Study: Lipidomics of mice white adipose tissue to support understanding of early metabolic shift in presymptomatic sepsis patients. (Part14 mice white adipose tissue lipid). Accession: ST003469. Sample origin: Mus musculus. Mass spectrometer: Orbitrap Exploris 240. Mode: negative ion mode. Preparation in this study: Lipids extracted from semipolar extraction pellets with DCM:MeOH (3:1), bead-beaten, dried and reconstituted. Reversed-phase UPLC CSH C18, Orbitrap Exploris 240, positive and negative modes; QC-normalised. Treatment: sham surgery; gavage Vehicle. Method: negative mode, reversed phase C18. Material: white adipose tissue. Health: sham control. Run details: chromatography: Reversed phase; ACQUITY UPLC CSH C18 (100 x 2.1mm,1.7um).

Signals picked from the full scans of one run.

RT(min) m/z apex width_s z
3.22 480.171 3.5e5 3 -
3.22 579.070 3.3e5 6 -
3.22 486.159 3.2e5 3 -
3.23 522.135 6.5e5 3 -
3.23 785.092 6.3e5 3 -
3.25 665.137 1.6e6 3 -
3.25 684.059 9.1e5 3 -
3.26 463.095 2.3e6 4 1
3.26 593.122 1.8e6 4 -
3.26 589.070 1.1e6 4 1
3.26 748.023 7.0e5 3 -
3.26 676.028 6.5e5 3 1
3.26 747.028 5.6e5 3 -
3.26 1230.269 3.9e5 3 -
3.26 227.496 3.3e5 5 -
3.27 735.996 2.7e6 3 1
3.27 1200.192 1.8e6 5 1
3.27 594.122 1.2e6 4 1
3.27 1277.185 1.1e6 3 1
3.27 656.099 5.2e5 3 -
3.27 201.071 4.7e5 5 -
3.27 513.071 4.2e5 4 -
3.27 227.492 3.8e5 5 -
3.27 378.918 3.2e5 8 -
3.28 203.087 2.1e6 5 -
3.28 461.116 1.9e6 5 1
3.28 491.090 1.7e6 4 1
3.28 720.010 7.2e5 5 1
3.28 203.074 7.1e5 5 -
3.28 637.130 3.3e5 6 -
3.29 598.130 1.5e6 5 1
3.29 607.137 1.3e6 5 1
3.29 730.039 6.7e5 5 -
3.29 678.061 6.7e5 5 -
3.29 1073.275 4.5e5 3 -
3.29 419.051 4.1e5 3 -
3.29 606.140 3.5e5 3 -
3.29 697.048 3.1e5 6 -
3.29 635.060 3.0e5 5 -
3.30 595.100 1.1e6 4 -
3.30 668.032 9.8e5 5 1
3.30 683.006 6.9e5 3 -
3.30 597.101 6.4e5 3 -
3.30 693.035 6.2e5 4 1
3.30 625.030 6.1e5 5 1
3.30 658.004 5.3e5 4 -
3.30 829.133 5.0e5 3 -
3.30 685.003 3.5e5 3 -
3.30 625.105 3.4e5 3 -
3.30 681.021 2.7e5 3 -
3.31 745.117 1.3e6 5 1
3.31 1198.204 9.3e5 5 1
3.31 850.056 7.1e5 5 -
3.31 848.058 5.7e5 8 1
3.31 858.089 4.1e5 10 -
3.31 298.047 3.4e5 5 -
3.32 734.018 1.8e6 6 1
3.32 649.131 1.2e6 4 -
3.32 655.068 5.3e5 4 1
3.32 645.130 5.0e5 6 -
3.32 646.131 3.6e5 3 -
3.32 871.980 3.2e5 3 -
3.32 880.011 3.2e5 3 1
3.32 869.983 2.4e5 3 -
3.32 225.008 2.3e5 2 -
3.33 736.017 2.0e6 5 1
3.33 754.076 1.3e6 6 1
3.33 771.993 2.9e5 3 -
3.33 669.119 2.3e5 5 -
3.34 256.955 3.8e5 8 -
3.35 641.107 2.0e6 3 1
3.35 821.115 1.7e6 5 1
3.35 803.105 9.1e5 4 1
3.35 935.108 9.1e5 5 1
3.35 956.009 8.1e5 4 1
3.35 945.980 4.8e5 5 1
3.35 938.089 4.6e5 3 1
3.35 857.093 4.4e5 4 -
3.35 859.090 4.0e5 5 1
3.35 966.039 4.0e5 3 1
3.35 210.950 3.5e5 8 -
3.35 884.113 2.9e5 3 1
3.36 697.109 6.2e5 4 1
3.36 757.075 5.8e5 3 1
3.36 947.978 5.7e5 5 1
3.36 706.004 4.1e5 4 1
3.36 219.845 3.9e5 8 -
3.36 716.032 3.2e5 4 1
3.36 205.840 3.1e5 8 -
3.36 689.974 2.9e5 6 -
3.36 221.842 2.7e5 8 -
3.36 215.868 2.5e5 7 -
3.36 207.837 2.3e5 7 -
3.36 690.974 2.3e5 6 -
3.37 785.092 2.1e6 4 1
3.37 795.963 1.8e6 4 1
3.37 805.992 1.5e6 4 1
3.37 787.069 1.5e6 4 1
3.37 707.076 1.0e6 4 1
3.37 816.021 5.3e5 4 1
3.37 833.073 5.1e5 4 1
3.37 734.097 4.9e5 3 1
3.37 841.969 3.6e5 4 1
3.37 831.941 3.1e5 3 1
3.37 700.003 3.0e5 5 1
3.37 691.971 3.0e5 5 1
3.37 1397.117 2.7e5 3 1
3.40 1337.155 3.3e5 3 1
3.42 805.176 2.4e5 3 1
3.43 621.111 2.2e6 3 1
3.43 640.036 1.4e6 3 1
3.43 630.007 1.3e6 3 1
3.43 650.065 5.7e5 3 1
3.45 745.049 1.8e6 3 -
3.45 754.076 1.4e6 3 1
3.45 645.131 6.8e5 3 1
3.46 297.047 2.0e6 4 1
3.46 759.054 1.2e6 5 1
3.46 373.045 1.1e6 4 1
3.46 670.117 4.9e5 5 -
3.46 701.103 4.2e5 5 -
3.46 683.135 3.7e5 6 -
3.46 1313.165 3.4e5 7 1
3.46 519.103 3.0e5 5 -
3.46 770.107 2.7e5 6 -
3.46 225.008 2.4e5 3 -
3.47 639.128 1.8e6 3 1
3.47 1115.211 1.7e6 3 1
3.47 203.087 1.6e6 5 -
3.47 1205.261 1.4e6 3 -
3.47 1274.196 1.1e6 4 1
3.47 449.042 9.1e5 3 1
3.47 203.074 7.9e5 3 -
3.47 539.093 6.5e5 3 -
3.47 1249.229 6.5e5 3 -
3.47 759.004 6.0e5 6 1
3.47 696.149 5.9e5 4 1
3.47 701.027 5.7e5 5 1
3.47 684.136 4.8e5 4 1
3.47 491.090 4.5e5 4 -
3.47 825.041 4.2e5 4 1
3.47 540.093 4.0e5 3 -
3.47 798.007 3.9e5 4 -
3.47 772.111 3.8e5 5 -
3.47 699.107 3.4e5 12 1
3.47 605.044 3.3e5 3 -
3.47 1187.255 3.3e5 3 -
3.47 1025.161 3.3e5 3 -
3.47 777.083 3.3e5 4 -
3.47 495.049 3.1e5 5 -
3.47 227.494 2.9e5 4 -
3.47 770.034 2.8e5 5 -
3.48 589.070 2.7e6 3 1
3.48 1223.272 2.0e6 3 1
3.48 743.139 2.0e6 3 1
3.48 1206.262 1.7e6 3 1
3.48 641.105 1.1e6 5 1
3.48 807.155 5.9e5 3 1
3.48 761.149 5.8e5 3 -
3.48 771.111 4.6e5 4 -
3.48 201.071 4.5e5 4 -
3.48 651.040 4.4e5 3 -
3.48 711.061 4.3e5 3 -
3.48 814.014 4.1e5 5 -
3.48 1248.232 3.9e5 5 -
3.48 806.037 3.7e5 4 -
3.48 773.972 3.6e5 8 -
3.48 1278.085 3.5e5 3 -
3.48 763.075 3.5e5 3 -
3.48 796.010 3.4e5 5 1
3.48 824.041 3.4e5 6 -
3.48 816.012 3.3e5 5 -
3.48 796.089 2.6e5 5 -
3.49 595.099 1.2e6 3 1
3.49 1261.154 2.7e5 3 1
3.50 734.011 5.7e5 5 -
3.50 769.031 5.1e5 6 -
3.52 669.120 2.8e5 3 -
3.53 579.070 3.9e5 4 1
3.53 1285.238 3.5e5 3 1
3.54 1336.154 5.2e5 4 1
3.54 805.992 3.9e5 3 1
3.54 804.014 3.0e5 5 -
3.54 1283.243 2.6e5 3 1
3.55 785.092 2.6e6 4 1
3.55 797.962 2.2e6 4 1
3.55 795.964 2.0e6 4 1
3.55 770.017 1.3e6 4 1
3.55 734.096 7.6e5 4 1
3.55 731.063 6.1e5 5 1
3.55 1397.119 5.4e5 3 1
3.55 1396.117 3.8e5 3 -
3.55 713.068 3.8e5 4 -
3.55 1344.208 3.4e5 3 1
3.55 1343.209 2.5e5 3 -
3.56 891.079 3.3e5 5 1
3.57 910.004 4.9e5 5 1
3.57 670.028 2.6e5 12 1
3.58 489.111 8.1e5 4 1
3.58 714.056 7.5e5 4 1
